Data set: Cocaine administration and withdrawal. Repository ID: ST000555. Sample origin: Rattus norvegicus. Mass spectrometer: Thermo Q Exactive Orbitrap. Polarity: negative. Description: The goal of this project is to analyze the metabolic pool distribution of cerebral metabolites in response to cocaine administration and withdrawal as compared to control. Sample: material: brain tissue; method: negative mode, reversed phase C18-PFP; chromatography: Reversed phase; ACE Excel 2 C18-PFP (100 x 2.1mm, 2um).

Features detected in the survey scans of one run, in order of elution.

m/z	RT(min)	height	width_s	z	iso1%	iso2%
517.5	5.35	3.6e4	1	-	-	-
286.2	5.35	3.5e4	2	-	-	-
367.4	5.35	3.2e4	5	-	-	-
456.2	5.35	2.1e4	5	-	-	-
675.8	5.35	1.9e4	5	-	-	-
129.0	5.35	1.3e4	6	-	-	-
757.3	5.35	9.7e3	5	-	-	-
671.6	5.36	3.7e4	2	-	-	-
316.4	5.36	1.9e4	2	-	-	-
573.4	5.36	1.3e4	2	-	-	-
393.3	5.36	1.1e4	3	-	-	-
417.1	5.37	1.8e4	3	-	-	-
778.5	5.37	1.6e4	2	-	-	-
906.4	5.37	1.2e4	3	-	-	-
259.2	5.37	1.0e4	3	-	-	-
496.3	5.37	3.7e4	3	-	-	-
636.0	5.37	3.5e4	2	-	-	-
377.2	5.37	3.0e4	3	-	-	-
794.5	5.37	2.5e4	5	1	66	-
828.3	5.37	2.5e4	3	-	-	-
719.6	5.37	2.3e4	1	-	-	-
499.5	5.37	1.9e4	4	-	-	-
895.0	5.37	1.8e4	3	-	-	-
203.2	5.37	1.4e4	3	-	-	-
930.0	5.37	1.4e4	2	-	-	-
648.8	5.38	3.7e4	2	-	-	-
630.0	5.38	3.3e4	4	-	-	-
404.3	5.38	3.1e4	2	-	-	-
391.3	5.38	2.9e4	2	-	-	-
519.8	5.38	2.6e4	3	-	-	-
409.3	5.38	2.3e4	3	-	-	-
398.9	5.38	2.3e4	2	-	-	-
684.0	5.38	1.9e4	3	-	-	-
827.3	5.38	1.8e4	5	-	-	-
449.4	5.38	1.8e4	8	-	-	-
113.0	5.38	1.5e4	5	-	-	-
440.4	5.38	1.5e4	7	-	-	-
808.6	5.38	1.2e4	3	-	-	-
770.2	5.38	1.1e4	3	-	-	-
593.1	5.39	3.7e4	3	-	-	-
313.2	5.39	2.8e4	4	-	-	-
270.4	5.39	2.2e4	2	-	-	-
389.2	5.39	2.1e4	3	-	-	-
359.4	5.39	1.9e4	5	-	-	-
400.9	5.39	1.8e4	2	-	-	-
183.2	5.39	1.7e4	3	-	-	-
756.6	5.39	1.5e4	2	-	-	-
738.7	5.39	1.3e4	2	-	-	-
423.2	5.39	1.2e4	3	-	-	-
350.3	5.39	1.0e4	4	-	-	-
920.9	5.39	9.3e3	4	-	-	-
543.1	5.39	7.0e3	3	-	-	-
879.7	5.39	3.0e4	2	-	-	-
760.6	5.39	2.9e4	3	-	-	-
497.3	5.39	2.7e4	2	-	-	-
472.4	5.39	1.6e4	3	-	-	-
138.1	5.39	9.4e3	9	-	-	-
877.4	5.40	3.3e4	2	-	-	-
571.2	5.40	2.7e4	1	-	-	-
916.0	5.40	1.7e4	3	-	-	-
944.1	5.40	1.7e4	3	-	-	-
460.4	5.40	1.4e4	3	-	-	-
569.6	5.40	9.1e3	3	-	-	-
551.4	5.40	8.4e3	2	-	-	-
160.9	5.40	7.0e3	3	-	-	-
479.5	5.40	2.8e4	3	-	-	-
663.2	5.40	2.7e4	1	-	-	-
790.4	5.40	2.6e4	3	-	-	-
594.2	5.40	2.0e4	1	-	-	-
375.1	5.40	1.7e4	1	-	-	-
766.6	5.40	1.5e4	3	-	-	-
411.5	5.40	1.3e4	4	-	-	-
397.4	5.40	1.3e4	2	-	-	-
356.9	5.40	1.1e4	1	-	-	-
534.8	5.41	3.5e4	5	-	-	-
874.7	5.41	1.3e4	4	-	-	-
413.1	5.41	1.3e4	1	-	-	-
791.2	5.42	3.5e4	3	-	-	-
317.4	5.42	3.1e4	2	-	-	-
357.2	5.42	2.1e4	4	-	-	-
804.6	5.42	3.3e4	2	-	-	-
519.3	5.42	3.3e4	3	-	-	-
157.1	5.42	2.7e4	2	-	-	-
731.9	5.42	1.7e4	4	-	-	-
697.4	5.42	1.7e4	6	-	-	-
93.0	5.42	1.4e4	2	-	-	-
848.7	5.42	1.2e4	3	-	-	-
312.3	5.43	2.6e4	5	-	-	-
633.3	5.43	2.6e4	2	-	-	-
882.4	5.43	1.7e4	3	-	-	-
647.7	5.43	1.7e4	2	-	-	-
247.3	5.43	1.6e4	4	-	-	-
572.4	5.43	1.5e4	3	-	-	-
173.0	5.43	1.2e4	2	-	-	-
341.1	5.43	1.1e4	3	-	-	-
419.5	5.43	1.1e4	3	-	-	-
481.4	5.44	3.5e4	2	-	-	-
876.9	5.44	2.7e4	3	-	-	-
601.2	5.44	1.7e4	2	-	-	-
143.1	5.44	1.7e4	9	-	-	-
